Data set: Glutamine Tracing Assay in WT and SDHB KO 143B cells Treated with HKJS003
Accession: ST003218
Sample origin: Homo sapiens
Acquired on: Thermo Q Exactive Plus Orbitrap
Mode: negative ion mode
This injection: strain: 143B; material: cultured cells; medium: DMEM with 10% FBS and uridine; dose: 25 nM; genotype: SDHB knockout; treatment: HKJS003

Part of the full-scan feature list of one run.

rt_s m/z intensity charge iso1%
604 78.958 3.8e6 - -
604 189.051 5.4e5 1 8
606 134.048 1.3e6 - -
610 131.035 1.8e6 1 5
610 136.051 8.1e5 - -
612 357.000 7.0e5 - -
613 157.123 2.3e6 - -
613 134.048 1.1e6 - -
613 80.964 5.7e5 - -
613 358.948 8.3e5 1 14
613 519.053 4.1e5 1 13
614 259.023 6.2e6 1 8
614 274.873 5.7e5 - -
616 303.084 1.3e6 1 11
620 184.985 9.0e5 - -
625 136.051 5.3e5 - -
625 289.068 4.3e5 1 15
626 157.123 2.3e6 - -
626 96.959 5.1e5 - -
630 195.905 5.5e5 - -
632 174.946 4.5e5 - -
635 194.905 3.4e6 - -
636 272.884 4.7e5 - -
645 93.008 4.8e5 - -
648 616.163 1.7e6 - -
648 622.176 8.8e5 1 47
648 136.051 7.9e5 - -
648 617.160 1.7e6 1 40
648 611.146 1.1e6 1 60
648 621.180 6.3e5 - -
649 247.057 7.7e5 1 10
652 275.018 4.4e5 1 6
654 96.959 7.7e6 - -
655 157.123 2.3e6 - -
655 194.927 9.8e5 - -
655 196.885 4.3e5 - -
655 482.962 2.2e6 1 11
657 129.018 6.6e5 - -
661 111.008 1.3e6 - -
661 115.021 1.0e6 - -
